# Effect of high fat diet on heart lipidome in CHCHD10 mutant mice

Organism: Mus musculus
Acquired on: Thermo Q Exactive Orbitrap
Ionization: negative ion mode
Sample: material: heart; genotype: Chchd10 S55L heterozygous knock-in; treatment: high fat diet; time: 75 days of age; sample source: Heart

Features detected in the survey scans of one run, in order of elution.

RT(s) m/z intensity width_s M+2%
302 732.290 1.4e5 9 -
302 696.293 1.2e5 9 -
302 670.290 9.1e4 9 -
302 758.261 8.5e4 7 86
302 810.277 8.0e4 8 -
302 764.281 6.5e4 8 -
302 397.227 5.4e4 8 -
302 548.065 4.9e4 7 -
303 233.155 1.1e5 112 -
303 697.311 9.6e4 9 -
303 689.294 5.8e4 11 -
304 645.305 1.8e5 10 8
305 386.238 2.0e5 8 -
309 570.284 3.7e5 11 -
310 410.162 1.3e5 11 -
310 393.172 1.2e5 13 -
311 653.302 1.8e5 9 -
312 248.922 5.7e4 12 -
314 640.303 4.0e5 8 9
314 578.302 3.8e5 8 34
314 660.253 2.3e5 9 11
314 1091.612 2.0e5 7 -
314 608.239 1.8e5 8 -
314 786.276 1.1e5 7 -
314 734.261 1.1e5 8 -
314 1155.663 1.0e5 7 -
314 303.233 1.0e5 7 -
314 676.227 7.8e4 10 -
314 646.289 7.6e4 8 -
314 625.231 6.2e4 9 -
314 1165.587 5.3e4 5 -
314 1267.997 5.2e4 23 -
314 775.265 5.0e4 7 -
314 1166.991 5.0e4 9 -
315 609.257 5.1e5 7 4
315 528.309 5.0e5 7 -
315 1049.565 4.5e5 6 26
315 622.255 3.7e5 8 -
315 724.306 2.4e5 8 8
315 1131.663 2.3e5 6 -
315 654.237 2.0e5 8 -
315 672.292 1.8e5 8 -
315 718.289 1.8e5 8 -
315 644.237 1.7e5 9 -
315 1071.547 1.6e5 7 -
315 1135.598 1.6e5 6 -
315 708.289 1.2e5 8 -
315 582.237 1.2e5 8 -
315 722.224 1.2e5 7 -
315 323.190 1.1e5 7 -
315 672.208 1.1e5 7 41
315 669.202 1.0e5 7 -
315 624.203 9.6e4 7 -
315 850.470 9.4e4 6 -
315 736.262 9.3e4 10 -
315 868.518 9.3e4 7 -
315 740.280 9.2e4 6 -
315 673.310 9.0e4 9 -
315 327.233 8.7e4 7 -
315 733.257 8.6e4 8 -
315 670.209 8.5e4 6 -
315 677.243 8.0e4 9 -
315 1199.650 7.7e4 6 -
315 665.206 7.4e4 6 -
315 1152.585 6.8e4 5 -
315 738.197 6.6e4 5 -
315 872.452 6.2e4 5 -
315 640.327 6.1e4 6 -
315 1197.570 5.0e4 5 -
315 714.279 4.8e4 8 -
315 469.257 4.8e4 3 -
316 486.344 3.4e5 13 -
316 728.242 7.1e4 7 -
316 712.224 6.3e4 9 -
318 297.243 3.7e5 15 -
319 538.315 5.5e5 13 4
319 1107.664 3.1e5 9 -
319 1175.650 9.7e4 7 -
319 611.314 6.1e4 9 -
321 241.181 4.2e5 7 -
321 700.306 3.8e5 9 -
321 694.289 3.0e5 8 -
321 716.280 1.4e5 9 -
321 762.276 1.3e5 9 -
321 778.249 1.2e5 6 -
321 622.288 1.1e5 8 -
321 751.265 9.1e4 9 -
321 1124.653 7.2e4 7 -
321 565.273 6.6e4 6 -
321 777.244 6.2e4 7 -
321 624.287 5.9e4 7 -
321 690.277 5.1e4 7 -
322 1151.651 3.8e5 6 -
322 648.292 3.3e5 8 -
322 533.289 2.3e5 6 -
322 684.290 2.1e5 9 -
322 649.311 2.1e5 8 -
322 1100.653 2.0e5 7 -
322 712.261 1.8e5 7 27
322 844.517 1.8e5 6 -
322 710.260 1.7e5 8 -
322 709.254 1.5e5 8 -
322 1111.598 1.5e5 10 -
322 1219.637 1.3e5 5 -
322 608.357 1.2e5 6 -
322 279.233 1.2e5 9 -
322 1135.634 1.0e5 6 -
322 291.160 8.0e4 15 -
322 717.293 7.4e4 6 -
322 830.502 6.5e4 8 -
322 780.249 6.2e4 8 -
322 1213.620 6.1e4 5 -
323 557.288 3.1e5 7 -
323 1133.677 1.0e5 8 -
323 768.293 8.3e4 22 -
323 830.264 7.7e4 9 -
323 1073.634 7.5e4 7 -
323 678.311 7.5e4 7 -
323 1562.941 7.1e4 5 -
323 1169.641 6.4e4 5 -
324 631.337 7.3e4 7 -
324 554.327 7.1e4 13 -
324 604.318 6.8e4 5 -
324 652.347 6.3e4 8 -
324 1128.586 4.9e4 10 -
325 643.340 1.6e5 3 -
325 654.342 1.2e5 6 -
325 1067.611 1.1e5 6 -
325 1087.599 1.1e5 6 -
325 682.334 8.8e4 8 -
325 221.155 6.9e4 23 -
325 616.326 5.3e4 9 -
326 647.320 5.7e5 7 -
326 585.257 4.4e5 8 -
326 1025.564 1.9e5 7 -
326 1001.565 1.9e5 6 -
326 584.239 1.3e5 7 -
326 630.237 1.3e5 7 -
326 596.334 1.0e5 6 -
326 303.233 9.6e4 7 -
326 1047.547 9.2e4 6 -
326 433.236 9.0e4 12 -
326 1069.624 7.0e4 5 -
326 1104.585 5.8e4 8 -
326 600.204 5.5e4 7 -
326 207.139 5.4e4 49 -
326 641.207 5.3e4 8 -
328 450.263 2.6e5 10 -
328 636.254 1.9e5 8 16
328 598.256 1.6e5 8 -
328 620.237 1.3e5 7 -
328 1023.546 1.1e5 6 -
328 485.267 8.5e4 8 -
328 648.210 7.1e4 5 -
328 620.261 6.6e4 6 -
328 652.227 6.1e4 6 -
328 704.241 5.0e4 6 -
329 558.237 1.1e5 7 -
329 698.225 6.8e4 7 -
330 367.216 1.2e5 8 -
330 323.259 5.4e4 12 -
331 267.197 2.8e5 7 -
331 637.330 1.2e5 9 -
331 512.359 6.9e4 8 -
331 362.875 5.7e4 8 -
331 674.224 5.3e4 6 -
332 653.302 4.6e5 7 12
332 561.257 3.3e5 8 -
332 953.564 1.6e5 6 -
332 455.203 1.2e5 8 -
332 977.564 1.2e5 7 -
332 606.236 1.1e5 8 -
332 522.284 1.1e5 8 -
332 265.148 8.9e4 31 -
332 560.238 8.6e4 6 -
332 784.267 6.6e4 16 -
332 533.288 6.3e4 5 -
332 439.187 5.6e4 6 -
332 591.288 5.5e4 9 -
332 577.230 5.1e4 5 -
332 690.277 4.9e4 8 -
333 838.561 5.6e5 7 12
333 1083.664 4.3e5 7 33
333 355.205 2.3e5 7 36
333 460.156 2.1e5 7 -
333 404.205 1.9e5 8 -
333 906.549 1.8e5 6 -
333 464.150 1.7e5 9 -
333 1063.599 1.7e5 7 -
333 574.256 1.6e5 7 -
333 692.375 1.2e5 5 -
333 975.544 1.2e5 5 -
333 661.445 1.1e5 5 -
333 454.122 1.1e5 8 -
333 596.237 1.1e5 8 -
333 709.255 1.0e5 10 -
333 566.313 9.7e4 6 -
333 257.228 9.6e4 6 -
333 236.105 9.2e4 15 -
333 403.190 9.2e4 8 -
333 818.496 8.7e4 5 -
333 583.326 8.5e4 6 -
333 628.228 7.9e4 9 -
333 844.516 7.2e4 7 -
333 449.186 6.8e4 7 -
333 363.235 6.7e4 5 -
333 974.535 6.4e4 6 -
333 409.198 6.4e4 5 -
333 1073.633 5.5e4 5 -
333 842.496 5.3e4 7 -
333 701.280 5.1e4 21 -
333 1080.587 5.0e4 6 -
335 293.176 3.4e5 29 -
335 567.339 2.5e5 8 -
335 345.243 1.7e5 6 -
335 622.288 1.1e5 9 -
335 279.233 1.1e5 8 -
335 411.242 6.7e4 7 -
335 313.165 6.6e4 25 -
335 639.278 6.3e4 9 -
335 1135.633 5.7e4 5 -
335 435.197 5.5e4 6 -
335 1046.629 5.0e4 5 -
335 383.198 4.8e4 6 -
336 483.273 2.6e5 6 -
336 461.268 1.6e5 7 -
336 594.282 1.4e5 6 -
336 496.268 1.3e5 7 -
336 630.342 1.1e5 7 -
336 1100.653 1.1e5 7 -
336 415.226 9.4e4 7 -
336 858.533 7.7e4 9 -
336 409.236 5.5e4 3 -
336 830.501 5.3e4 8 -
337 528.273 4.2e5 7 -
337 444.093 1.6e5 9 83
338 526.315 1.6e5 7 -
338 390.870 7.1e4 8 -
338 567.288 6.0e4 9 -
339 407.188 1.3e5 19 -
339 520.270 1.2e5 8 -
340 362.237 3.8e5 8 -
340 424.178 1.1e5 20 -
340 559.305 7.9e4 7 -
340 642.319 6.5e4 7 -
342 801.985 2.2e5 6 -
342 658.335 2.1e5 8 -
342 784.994 1.0e5 7 -
342 665.293 1.0e5 8 -
342 530.324 6.7e4 7 -
342 580.318 6.3e4 7 -
342 726.323 5.6e4 7 -
342 698.308 4.9e4 8 -
343 682.334 3.7e5 7 9
343 631.337 2.0e5 7 -
343 623.320 1.5e5 8 -
343 1045.627 1.3e5 5 -
343 604.318 1.1e5 7 -
343 750.322 1.0e5 7 -
343 666.321 8.6e4 7 -
343 560.240 8.5e4 13 -
343 554.325 8.1e4 8 -
343 645.264 5.6e4 8 -
343 699.325 5.6e4 6 -
344 606.342 3.0e5 8 10
344 612.254 1.7e5 8 -
344 522.284 1.3e5 8 -
344 574.256 1.3e5 8 -
344 337.206 7.7e4 7 -
344 594.265 7.6e4 6 -
344 534.237 6.6e4 8 -
344 629.247 6.1e4 8 -
344 680.242 5.5e4 8 -
344 975.547 4.8e4 5 -
345 577.276 1.6e5 8 -
345 640.363 1.5e5 7 -
345 529.332 5.0e4 7 -
346 321.244 2.7e5 7 -
346 554.286 8.2e4 7 -
346 504.274 7.3e4 7 -
346 307.195 6.8e4 9 -
346 379.156 5.5e4 38 -
348 551.261 3.1e5 8 -
348 568.250 1.2e5 7 -
348 619.248 9.5e4 7 -
348 250.145 8.6e4 11 -
349 552.331 8.0e4 7 -
349 603.232 5.9e4 7 -
349 438.263 4.8e4 7 -
351 388.253 3.7e5 7 -
351 592.328 1.1e5 7 -
351 255.233 1.0e5 10 -
351 417.211 5.0e4 20 -
352 502.295 5.1e5 8 -
352 345.244 2.8e5 7 -
352 243.197 1.8e5 6 -
352 410.162 6.2e4 30 -
352 444.333 6.1e4 7 -
352 570.282 6.0e4 8 -
352 724.240 6.0e4 8 -
352 730.257 5.3e4 10 -
352 1053.595 4.8e4 6 -
353 594.282 5.8e5 8 7
353 611.273 2.4e5 8 -
353 662.270 1.7e5 8 -
353 624.271 1.0e5 8 -
353 646.253 9.7e4 8 -
353 656.253 7.8e4 8 -
353 584.254 7.4e4 8 -
353 610.256 7.1e4 8 -
355 1021.628 7.0e4 6 -
356 535.305 2.5e5 7 -
356 480.310 1.4e5 8 -
356 530.302 1.1e5 7 -
356 670.290 5.4e4 7 -
357 608.319 3.4e5 7 7
357 676.306 1.1e5 8 -
357 592.304 9.5e4 7 15
357 558.325 5.6e4 7 -
358 473.283 2.3e5 8 -
358 464.279 5.5e4 7 -
359 522.286 1.3e5 8 -
359 274.145 6.2e4 16 -
361 489.278 5.6e5 7 5
361 281.249 2.2e5 11 -
361 470.349 1.2e5 8 -
361 684.350 1.2e5 8 -
361 538.337 6.6e4 7 -
361 633.353 6.3e4 8 -
363 585.305 1.2e5 9 -
363 409.236 6.3e4 7 -
364 488.359 1.5e5 10 -
364 554.288 1.4e5 8 -
364 1047.643 6.5e4 5 -
365 702.322 3.8e5 6 -
365 574.394 3.8e5 7 -
365 618.318 2.9e5 6 -
365 299.259 2.2e5 10 -
365 650.308 1.9e5 6 -
365 651.325 1.8e5 6 -
365 686.305 1.2e5 6 -
365 718.295 1.1e5 6 -
365 624.308 1.1e5 5 -
365 770.309 9.8e4 6 -
365 764.293 9.3e4 6 -
365 719.312 8.0e4 6 -
365 590.381 6.3e4 5 -
365 703.295 6.1e4 6 -
365 754.293 4.9e4 6 -
366 506.325 4.8e5 8 8
366 556.318 3.8e5 7 -
366 1087.695 3.0e5 5 -
366 696.305 2.1e5 7 -
366 1155.682 1.1e5 6 -
366 711.271 8.0e4 7 -
366 714.277 7.8e4 6 34
368 347.259 1.9e5 7 -
368 249.978 1.6e5 5 -
368 235.926 1.5e5 5 -
368 1078.670 1.5e5 7 -
368 321.243 9.7e4 10 -
368 745.298 6.8e4 9 -
368 690.005 5.5e4 10 -
368 615.279 5.5e4 10 -
368 520.266 5.4e4 5 -
369 660.290 2.9e5 9 -
369 1129.666 2.5e5 7 -
369 599.296 8.0e4 16 -
369 1051.650 7.0e4 7 -
369 1146.653 7.0e4 7 -
369 806.502 6.2e4 8 -
369 1214.642 5.9e4 3 -
369 528.271 5.8e4 10 -
369 749.247 5.4e4 7 -
370 685.253 2.3e5 8 -
370 1025.636 2.1e5 7 52
370 1119.626 1.7e5 7 -
370 1188.627 1.6e5 6 -
370 693.296 1.5e5 9 -
370 1093.621 1.4e5 6 -
370 1598.981 1.4e5 5 -
370 1557.011 1.3e5 6 46
370 1155.623 1.2e5 6 -
370 654.311 1.1e5 9 -
370 1197.654 1.1e5 6 -
370 1134.580 8.7e4 3 -
370 727.264 8.5e4 7 -
370 834.533 8.0e4 8 -
370 255.233 7.3e4 9 -
370 820.517 7.0e4 9 -
370 376.253 6.6e4 5 -
370 677.281 6.5e4 12 -
371 1052.654 5.1e5 7 18
371 624.292 4.4e5 7 -
371 670.289 4.1e5 9 15
371 625.310 3.9e5 9 -
371 1530.996 3.9e5 6 46
371 532.298 3.2e5 9 -
371 1120.638 2.9e5 8 31
371 1171.639 2.7e5 7 25
